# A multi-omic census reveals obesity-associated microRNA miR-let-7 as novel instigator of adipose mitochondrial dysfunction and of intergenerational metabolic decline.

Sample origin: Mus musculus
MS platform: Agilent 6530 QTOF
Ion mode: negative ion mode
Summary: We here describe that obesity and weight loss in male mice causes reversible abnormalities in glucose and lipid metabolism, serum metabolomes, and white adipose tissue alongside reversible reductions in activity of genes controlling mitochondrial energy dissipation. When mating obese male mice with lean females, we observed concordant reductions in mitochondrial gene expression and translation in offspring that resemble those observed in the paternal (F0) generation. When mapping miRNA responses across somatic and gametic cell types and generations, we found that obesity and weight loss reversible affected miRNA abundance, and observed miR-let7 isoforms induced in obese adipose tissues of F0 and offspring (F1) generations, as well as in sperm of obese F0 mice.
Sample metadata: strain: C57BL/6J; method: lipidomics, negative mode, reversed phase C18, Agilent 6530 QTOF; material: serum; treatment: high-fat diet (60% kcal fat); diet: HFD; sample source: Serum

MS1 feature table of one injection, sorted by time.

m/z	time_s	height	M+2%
775.011	820	1.8e3	-
977.025	820	1.3e3	-
226.982	820	1.2e3	-
794.003	820	1.1e3	-
155.028	821	1.4e3	-
198.045	821	1.1e3	-
512.353	821	1.1e3	-
848.986	821	1.7e3	-
356.967	821	1.4e3	-
692.000	821	1.4e3	-
270.092	821	1.4e3	-
227.202	821	1.2e3	-
531.011	822	1.4e3	-
457.005	822	1.3e3	-
1079.011	822	1.2e3	-
100.999	822	2.4e3	-
308.003	822	2.0e3	-
253.031	822	2.0e3	-
265.150	822	1.8e3	-
358.996	823	2.5e3	-
464.138	823	1.7e3	-
179.061	823	1.4e3	-
359.187	823	1.3e3	-
465.020	823	1.2e3	-
447.014	824	3.3e3	-
363.136	824	1.1e3	-
101.017	824	1.9e3	-
155.031	824	1.8e3	-
958.981	824	1.4e3	-
732.996	825	1.9e3	-
309.174	825	1.3e3	-
283.031	825	3.0e3	-
183.076	825	1.2e3	-
693.000	826	2.3e3	-
486.992	826	1.4e3	-
198.042	826	1.2e3	-
203.103	826	1.3e3	-
611.010	827	2.4e3	-
289.022	827	1.3e3	-
1176.990	827	1.1e3	-
656.886	827	1.2e3	-
384.937	827	1.1e3	-
301.007	828	1.6e3	-
233.031	828	1.4e3	-
792.858	828	1.4e3	-
209.008	828	1.3e3	-
226.981	828	1.2e3	-
367.034	828	1.2e3	-
1183.005	828	1.2e3	-
467.004	828	1.1e3	-
527.992	828	1.6e3	-
384.177	828	1.3e3	-
531.019	829	1.4e3	-
1044.044	829	1.3e3	-
299.142	829	1.1e3	-
170.006	829	1.1e3	-
322.988	829	1.1e3	-
327.112	829	1.1e3	-
1029.016	829	1.1e3	-
401.130	829	1.1e3	-
848.982	830	1.6e3	-
239.004	830	1.3e3	-
363.986	830	1.3e3	-
139.013	830	1.2e3	-
155.028	831	1.7e3	-
449.019	831	1.6e3	-
410.315	831	1.3e3	-
356.965	831	1.3e3	-
421.154	831	1.1e3	-
939.018	831	1.1e3	-
611.003	831	2.7e3	-
286.183	831	1.4e3	-
221.008	831	1.3e3	-
489.296	831	1.1e3	-
775.016	832	1.6e3	-
1094.984	832	1.3e3	-
445.988	832	1.2e3	-
337.231	832	1.2e3	-
197.966	832	1.1e3	-
978.998	833	1.3e3	-
367.032	833	1.1e3	-
171.135	833	1.1e3	-
309.176	833	1.2e3	-
774.001	833	1.2e3	-
486.989	834	1.4e3	-
150.999	834	1.4e3	-
253.033	834	2.4e3	-
449.026	834	1.4e3	-
997.012	834	1.4e3	-
529.007	835	2.8e3	-
423.119	835	1.5e3	-
202.036	835	1.3e3	-
195.086	835	1.3e3	-
793.019	835	1.4e3	-
528.985	836	2.7e3	-
382.131	836	1.3e3	-
456.025	836	1.2e3	-
356.967	836	1.3e3	-
212.098	836	1.1e3	-
169.062	837	1.5e3	-
547.020	837	1.3e3	-
203.034	837	1.6e3	-
404.995	837	1.2e3	-
253.216	838	2.0e3	-
930.988	838	1.5e3	-
179.063	838	1.2e3	-
529.033	838	2.0e3	-
620.026	838	1.4e3	-
478.985	838	1.2e3	-
309.173	839	1.4e3	-
547.015	839	1.1e3	-
631.013	839	1.1e3	-
294.183	839	1.1e3	-
539.001	839	2.1e3	-
487.305	839	1.8e3	-
337.235	839	1.1e3	-
520.972	840	2.2e3	-
363.138	840	1.2e3	-
1045.021	840	1.1e3	-
676.988	840	1.1e3	-
410.314	840	1.6e3	-
924.980	840	1.1e3	-
367.026	840	1.1e3	-
465.016	841	1.4e3	-
367.035	842	1.2e3	-
594.979	842	1.1e3	-
523.005	843	1.9e3	-
353.210	843	1.3e3	-
195.083	843	1.2e3	-
142.116	843	1.5e3	-
373.204	843	1.4e3	-
212.101	843	1.4e3	-
239.000	843	1.3e3	-
792.861	843	1.3e3	-
169.062	843	1.2e3	-
226.981	843	1.2e3	-
529.004	844	2.6e3	-
100.999	844	2.7e3	-
363.986	844	1.3e3	-
271.086	845	2.1e3	-
370.016	845	1.2e3	-
827.024	845	1.2e3	-
580.024	845	1.1e3	-
745.037	845	2.0e3	-
282.253	845	1.4e3	-
382.134	845	1.3e3	-
113.072	846	2.9e3	-
568.995	846	1.6e3	-
142.118	846	1.4e3	-
169.059	846	1.1e3	-
241.094	846	1.5e3	-
181.071	846	1.2e3	-
327.111	846	1.2e3	-
1103.005	846	1.1e3	-
325.182	847	1.3e3	-
179.060	847	1.3e3	-
197.963	847	1.3e3	-
320.999	847	3.2e3	-
283.036	847	2.8e3	-
101.018	847	2.0e3	-
253.030	847	2.0e3	-
212.099	847	1.4e3	-
449.024	847	1.3e3	-
448.031	848	1.1e3	-
284.267	848	1.1e3	-
383.011	848	1.1e3	-
422.988	848	1.1e3	-
217.122	849	1.5e3	-
446.203	849	1.5e3	-
423.124	849	1.3e3	-
624.968	849	1.1e3	-
1111.023	849	1.1e3	-
225.027	849	2.2e3	-
581.393	849	1.2e3	-
498.023	849	1.1e3	-
209.005	850	1.6e3	-
449.027	850	1.5e3	-
851.001	850	1.4e3	-
512.354	850	1.3e3	-
225.024	850	2.3e3	-
270.090	850	1.5e3	-
1012.991	850	1.4e3	-
373.198	850	1.3e3	-
169.064	850	1.3e3	-
353.213	850	1.2e3	-
159.076	851	2.8e3	-
352.213	851	1.8e3	-
367.023	851	1.1e3	-
882.024	851	1.3e3	-
1067.011	851	1.1e3	-
374.995	851	1.1e3	-
551.219	852	3.1e3	-
113.073	852	3.1e3	-
895.015	852	1.7e3	-
538.025	852	1.2e3	-
356.970	852	1.2e3	-
226.981	853	1.3e3	-
144.993	853	1.2e3	-
784.032	853	1.1e3	-
203.100	853	1.1e3	-
478.992	853	1.2e3	-
529.010	854	2.5e3	-
212.100	854	1.2e3	-
373.204	854	1.2e3	-
568.011	854	1.1e3	-
202.070	854	1.1e3	-
423.116	855	1.4e3	-
271.085	855	1.7e3	-
422.994	855	1.4e3	-
198.040	855	1.1e3	-
200.972	856	1.1e3	-
827.032	856	1.3e3	-
179.057	856	1.2e3	-
353.208	856	1.1e3	-
322.989	856	1.1e3	-
217.121	857	1.5e3	-
289.024	857	1.5e3	-
327.111	857	1.1e3	-
270.090	857	1.5e3	-
370.008	857	1.4e3	-
195.082	857	1.1e3	-
294.177	857	1.1e3	-
464.137	858	1.6e3	-
212.095	858	1.4e3	-
309.175	858	1.1e3	-
620.032	858	1.1e3	-
594.977	858	1.1e3	-
282.250	859	1.5e3	-
613.023	859	1.5e3	-
373.199	859	1.2e3	-
423.125	859	1.2e3	-
483.134	859	1.1e3	-
100.999	860	2.4e3	-
422.129	860	1.6e3	-
179.063	860	1.2e3	-
718.014	861	2.1e3	-
1045.019	861	1.1e3	-
241.095	861	1.4e3	-
793.024	861	1.1e3	-
423.116	862	1.4e3	-
624.972	862	1.3e3	-
964.028	862	1.1e3	-
101.018	862	1.6e3	-
457.000	862	1.4e3	-
793.017	863	1.3e3	-
448.032	863	1.3e3	-
113.073	864	2.9e3	-
155.030	865	1.9e3	-
101.002	866	2.6e3	-
827.036	867	1.3e3	-
415.304	867	1.1e3	-
